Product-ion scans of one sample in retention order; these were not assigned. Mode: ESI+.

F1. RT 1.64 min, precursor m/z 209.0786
Large (>30%) | 144.0451 / 162.0546
Medium (10-30%) | 116.0492 / 134.0614
Small (<10%) | 84.9597 / 105.0709 / 107.0864 / 145.0477 / 158.9707 / 174.9863

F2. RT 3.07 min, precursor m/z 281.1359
Large (>30%) | 108.0446 / 124.0872
Medium (10-30%) | 92.0497 / 156.0125 / 186.0341 / 204.0455 / 213.1110 / 279.0897 / 281.1395
Small (<10%) | 122.0680

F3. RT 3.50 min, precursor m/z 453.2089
Large (>30%) | 393.2110 / 451.2157
Small (<10%) | 86.0969 / 267.1175 / 267.1587 / 394.2143

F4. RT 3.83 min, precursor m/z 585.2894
Large (>30%) | 583.2927 / 585.2926
Medium (10-30%) | 267.1576 / 341.1584
Small (<10%) | 209.0809 / 244.0932 / 255.1196 / 267.1231 / 329.1551 / 525.2913

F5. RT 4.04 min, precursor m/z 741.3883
Large (>30%) | 741.3876
Small (<10%) | 89.0615 / 124.0855 / 130.0600 / 243.1182 / 411.2033 / 413.2513 / 417.2094 / 445.2189 / 739.3731

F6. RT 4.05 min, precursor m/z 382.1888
Large (>30%) | 156.1395 / 180.1023 / 183.1496 / 382.1875
Medium (10-30%) | 72.0795 / 184.1679 / 205.1315 / 380.1817
Small (<10%) | 157.0179 / 169.0477

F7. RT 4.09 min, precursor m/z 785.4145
Large (>30%) | 785.4146
Small (<10%) | 197.0781 / 303.2635 / 341.1111 / 457.1939

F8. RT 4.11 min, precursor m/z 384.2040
Large (>30%) | 384.2047
Medium (10-30%) | 89.0597 / 111.0418 / 123.0414 / 123.0801 / 205.1328 / 240.1167 / 260.1274 / 381.7014
Small (<10%) | 197.0773

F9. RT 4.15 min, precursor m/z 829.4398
Large (>30%) | 829.4401
Small (<10%) | 180.1020 / 233.0789 / 345.1563 / 397.1856 / 431.1861 / 443.2268 / 467.1778 / 587.2331 / 646.3955

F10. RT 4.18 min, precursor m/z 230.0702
Large (>30%) | 105.0338 / 149.0599 / 160.9907 / 179.0023 / 184.1696 / 197.0134
Medium (10-30%) | 77.0395 / 127.1116 / 185.1738 / 215.0227

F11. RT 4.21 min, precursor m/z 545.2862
Large (>30%) | 545.2858
Medium (10-30%) | 542.2755 / 542.7780
Small (<10%) | 89.0611 / 133.0858 / 180.0982 / 217.1044 / 233.0786 / 437.2365 / 543.2729

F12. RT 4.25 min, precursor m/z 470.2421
Large (>30%) | 470.2407
Small (<10%) | 123.0408 / 180.1016 / 201.1227 / 209.0780 / 267.1212 / 325.1599 / 347.1647 / 467.2328 / 467.7348

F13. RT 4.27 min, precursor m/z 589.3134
Large (>30%) | 589.3119
Medium (10-30%) | 586.3024 / 586.8046
Small (<10%) | 89.0601 / 133.0858 / 177.1134 / 305.1553 / 393.2087 / 437.2397 / 587.3064

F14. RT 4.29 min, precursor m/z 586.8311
Large (>30%) | 89.0598 / 133.0874 / 155.0697 / 243.1221 / 261.1292 / 341.1517 / 349.1837 / 393.2052 / 437.2321 / 481.2600

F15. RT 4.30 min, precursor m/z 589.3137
Large (>30%) | 589.3121
Medium (10-30%) | 586.3026
Small (<10%) | 89.0596 / 133.0867 / 155.0719 / 177.1113 / 199.0972 / 437.2449 / 586.8049 / 587.3040

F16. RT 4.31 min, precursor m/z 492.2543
Large (>30%) | 492.2539
Medium (10-30%) | 412.3202
Small (<10%) | 137.0571 / 181.0838 / 209.0787 / 233.0770 / 293.1367 / 394.3138 / 489.2426 / 489.7498

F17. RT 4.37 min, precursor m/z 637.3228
Large (>30%) | 344.1728 / 633.8397 / 634.3418
Medium (10-30%) | 343.1652 / 345.1781 / 634.8417 / 637.3223
Small (<10%) | 469.2586 / 512.2375 / 635.3435

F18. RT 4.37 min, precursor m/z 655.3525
Large (>30%) | 655.3502
Medium (10-30%) | 652.3440
Small (<10%) | 89.0608 / 133.0856 / 197.0783 / 349.1807 / 393.2112 / 437.2353 / 652.8417 / 653.3480

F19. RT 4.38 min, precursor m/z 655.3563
Large (>30%) | 655.3512
Medium (10-30%) | 652.3431 / 652.8421
Small (<10%) | 89.0598 / 133.0851 / 177.1111 / 349.1847 / 393.2084 / 437.2353 / 653.3423

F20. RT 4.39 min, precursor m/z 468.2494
Large (>30%) | 344.1730
Medium (10-30%) | 343.1658 / 345.1766
Small (<10%) | 271.1441 / 285.1581 / 346.1841 / 468.2482

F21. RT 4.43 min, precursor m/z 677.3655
Large (>30%) | 677.3637
Medium (10-30%) | 674.3545
Small (<10%) | 89.0601 / 133.0859 / 177.1121 / 393.2091 / 437.2348 / 674.8586 / 675.3611 / 675.8638

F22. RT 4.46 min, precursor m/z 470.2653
Large (>30%) | 345.1813 / 470.2648
Medium (10-30%) | 344.1741 / 346.1848
Small (<10%) | 126.0916 / 166.0874 / 180.1028 / 285.1599 / 347.1878

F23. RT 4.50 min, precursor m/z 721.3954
Large (>30%) | 721.3913
Medium (10-30%) | 718.3811
Small (<10%) | 89.0603 / 133.0862 / 177.1125 / 437.2334 / 481.2591 / 718.8859 / 719.3829 / 719.8826

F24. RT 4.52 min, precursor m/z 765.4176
Large (>30%) | 765.4158
Medium (10-30%) | 762.4085
Small (<10%) | 89.0597 / 133.0867 / 349.1843 / 437.2334 / 481.2593 / 762.9103 / 763.4006 / 763.9109

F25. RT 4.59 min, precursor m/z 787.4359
Large (>30%) | 787.4304
Small (<10%) | 89.0596 / 133.0858 / 177.1125 / 437.2365 / 569.3138 / 784.4192 / 784.9212 / 785.4246 / 785.9263

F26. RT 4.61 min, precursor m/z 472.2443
Large (>30%) | 180.1013
Medium (10-30%) | 123.0429 / 181.1054 / 303.1678 / 345.1432 / 347.1585
Small (<10%) | 168.0638 / 181.0832 / 209.0790 / 348.1606

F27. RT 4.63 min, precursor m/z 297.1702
Large (>30%) | 211.1234 / 285.1607
Medium (10-30%) | 124.0759 / 126.0916 / 136.0755 / 164.0707 / 225.1380 / 269.1298 / 270.1344 / 283.1451

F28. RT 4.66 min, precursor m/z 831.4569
Large (>30%) | 831.4564
Medium (10-30%) | 133.0867 / 177.1115
Small (<10%) | 89.0597 / 180.1016 / 303.1725 / 481.2648 / 633.3002 / 828.4412 / 828.9545

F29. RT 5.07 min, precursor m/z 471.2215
Large (>30%) | 123.0427 / 209.0811 / 261.1107
Medium (10-30%) | 181.0844 / 193.0824 / 197.0782 / 237.1111 / 267.1187 / 283.1198 / 301.1556

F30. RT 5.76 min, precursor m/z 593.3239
Large (>30%) | 180.0994 / 303.1661
Medium (10-30%) | 181.1022 / 304.1702 / 343.1587 / 344.1662 / 468.2421
Small (<10%) | 124.0754 / 345.1730 / 469.2495

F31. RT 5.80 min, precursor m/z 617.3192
Large (>30%) | 202.0810 / 313.1478 / 315.1631 / 325.1484 / 617.3211
Medium (10-30%) | 314.1507 / 327.1618 / 539.9968
Small (<10%) | 326.1506 / 558.0056

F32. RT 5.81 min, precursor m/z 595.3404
Large (>30%) | 180.0996 / 303.1662
Medium (10-30%) | 181.1028
Small (<10%) | 124.0741 / 304.1687 / 470.2588

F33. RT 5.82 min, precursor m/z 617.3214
Large (>30%) | 202.0810 / 313.1488 / 315.1629 / 325.1481 / 617.3179
Medium (10-30%) | 314.1521 / 326.1523 / 327.1605 / 539.9984 / 615.3065

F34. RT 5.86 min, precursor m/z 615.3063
Large (>30%) | 202.0818 / 313.1477 / 315.1642 / 327.1638
Medium (10-30%) | 123.0396 / 148.0726 / 180.0996 / 325.1488
Small (<10%) | 195.0963 / 316.1670

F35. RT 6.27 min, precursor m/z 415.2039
Large (>30%) | 119.0842
Medium (10-30%) | 135.0790 / 209.0773 / 413.2632
Small (<10%) | 97.0639 / 107.0837 / 120.0863 / 123.0791 / 197.0767 / 255.1198

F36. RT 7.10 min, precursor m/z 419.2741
Large (>30%) | 419.2741
Small (<10%) | 81.0702 / 123.0392 / 123.0814 / 157.0151 / 169.0837 / 197.0786 / 317.2434 / 417.2250 / 417.2501

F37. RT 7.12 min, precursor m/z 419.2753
Large (>30%) | 419.2737
Medium (10-30%) | 123.0802
Small (<10%) | 101.0583 / 107.0860 / 119.0834 / 123.0410 / 137.0970 / 157.0168 / 211.0914 / 417.2616

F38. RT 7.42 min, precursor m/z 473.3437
Large (>30%) | 473.3433
Medium (10-30%) | 471.3449
Small (<10%) | 113.0600 / 123.0413 / 139.0725 / 177.1660 / 189.1635 / 209.0778 / 223.0949 / 317.2062

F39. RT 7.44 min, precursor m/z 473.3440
Large (>30%) | 473.3431
Medium (10-30%) | 471.3455
Small (<10%) | 97.0644 / 109.1012 / 123.0422 / 165.0888 / 197.0770 / 209.0766 / 267.1185 / 317.2081

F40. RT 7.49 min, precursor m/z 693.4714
Large (>30%) | 693.4749
Small (<10%) | 123.0412 / 123.0791 / 179.0702 / 181.0832 / 193.0823 / 209.0796 / 211.0957 / 323.1443 / 691.3453

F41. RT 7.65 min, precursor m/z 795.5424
Large (>30%) | 795.5432
Small (<10%) | 123.0420 / 137.0594 / 181.0824 / 195.0989 / 209.0769 / 223.0941 / 237.1103 / 269.1355 / 397.1894

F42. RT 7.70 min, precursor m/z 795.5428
Large (>30%) | 795.5436
Small (<10%) | 123.0410 / 123.0789 / 137.0598 / 181.0831 / 193.0852 / 197.0782 / 223.0938 / 255.1207 / 793.4072

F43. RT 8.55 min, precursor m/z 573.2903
Large (>30%) | 123.0420 / 123.0798 / 137.0576 / 181.0836 / 195.1006 / 197.0786 / 237.1099 / 255.1201 / 329.1585
Medium (10-30%) | 311.1500

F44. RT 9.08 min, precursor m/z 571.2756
Large (>30%) | 123.0424 / 137.0586 / 181.0845 / 183.0633 / 195.0984 / 197.0805 / 209.0798 / 237.1102 / 255.1231 / 329.1595

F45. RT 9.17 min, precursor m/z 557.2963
Large (>30%) | 123.0422 / 137.0579 / 181.0841 / 195.0998 / 197.0793 / 209.0777 / 237.1125 / 251.1273 / 255.1197 / 295.1523

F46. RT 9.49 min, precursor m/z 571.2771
Large (>30%) | 123.0420 / 137.0586 / 181.0832 / 195.1019 / 197.0800 / 209.0799 / 237.1111 / 255.1211 / 267.1219 / 329.1584

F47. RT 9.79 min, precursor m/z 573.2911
Large (>30%) | 123.0420 / 123.0806 / 137.0577 / 181.0841 / 183.0638 / 195.0993 / 197.0795 / 237.1102 / 329.1596 / 571.4697

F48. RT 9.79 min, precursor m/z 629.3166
Large (>30%) | 123.0432 / 137.0585 / 181.0851 / 197.0800 / 209.0798 / 237.1117 / 255.1227 / 323.1477 / 329.1573 / 341.1607

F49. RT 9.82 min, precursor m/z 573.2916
Large (>30%) | 123.0423 / 137.0583 / 181.0850 / 197.0802 / 209.0785 / 237.1132 / 255.1207 / 295.1533 / 329.1584 / 571.4757

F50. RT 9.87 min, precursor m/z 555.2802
Large (>30%) | 123.0422 / 137.0586 / 181.0843 / 193.0832 / 209.0783 / 237.1117 / 295.1554 / 552.6370
Medium (10-30%) | 123.0805 / 195.1002

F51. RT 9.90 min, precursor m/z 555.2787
Large (>30%) | 123.0424 / 137.0583 / 181.0849 / 197.0777 / 223.0968 / 237.1117 / 251.1279 / 255.1196 / 267.1216 / 552.6390

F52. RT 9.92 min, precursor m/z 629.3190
Large (>30%) | 123.0422 / 137.0582 / 195.0992 / 197.0792 / 209.0800 / 237.1099 / 255.1214 / 313.1644 / 329.1584 / 341.1579

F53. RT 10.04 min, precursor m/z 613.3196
Large (>30%) | 123.0420 / 123.0809 / 137.0579 / 181.0850 / 195.0994 / 209.0794 / 237.1109 / 295.1527 / 311.1493 / 329.1583

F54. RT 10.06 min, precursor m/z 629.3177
Large (>30%) | 123.0416 / 137.0574 / 181.0842 / 197.0796 / 209.0796 / 237.1107 / 255.1222 / 323.1489 / 329.1582 / 341.1587

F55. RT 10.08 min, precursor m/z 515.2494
Large (>30%) | 123.0423 / 123.0813 / 137.0578 / 181.0847 / 197.0792 / 209.0787 / 223.0966 / 237.1123 / 255.1205
Medium (10-30%) | 267.1201

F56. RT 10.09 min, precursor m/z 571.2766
Large (>30%) | 123.0419 / 137.0577 / 181.0846 / 193.0854 / 195.1008 / 209.0790 / 255.1215 / 267.1212 / 295.1531 / 329.1593

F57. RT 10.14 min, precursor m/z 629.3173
Large (>30%) | 123.0425 / 123.0830 / 137.0579 / 181.0840 / 195.1009 / 197.0799 / 209.0799 / 255.1217 / 309.1338 / 329.1600

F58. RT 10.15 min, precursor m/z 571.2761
Large (>30%) | 123.0424 / 123.0808 / 137.0585 / 181.0843 / 195.0994 / 197.0798 / 209.0802 / 255.1216 / 267.1235 / 329.1585

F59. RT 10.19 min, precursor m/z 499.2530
Large (>30%) | 109.1023 / 123.0421 / 123.0805 / 181.0853 / 183.0627 / 195.0994 / 209.0792 / 237.1115 / 255.1211 / 295.1549

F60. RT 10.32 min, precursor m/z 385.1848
Large (>30%) | 121.0632 / 123.0426 / 123.0818 / 181.0851 / 183.0636 / 197.0797 / 237.1097 / 255.1217
Medium (10-30%) | 97.0655 / 179.1043

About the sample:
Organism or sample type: Homo sapiens
Instrument: maXis
Study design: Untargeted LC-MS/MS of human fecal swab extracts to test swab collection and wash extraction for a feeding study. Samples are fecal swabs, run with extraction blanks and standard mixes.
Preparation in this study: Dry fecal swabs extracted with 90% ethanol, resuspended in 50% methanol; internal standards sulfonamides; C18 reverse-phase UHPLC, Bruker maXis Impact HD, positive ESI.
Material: feces (swab extract)
Extract: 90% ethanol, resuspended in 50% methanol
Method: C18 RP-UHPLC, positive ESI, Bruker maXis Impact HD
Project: feeding study
Keywords: human, fecal, swab wash test
MassIVE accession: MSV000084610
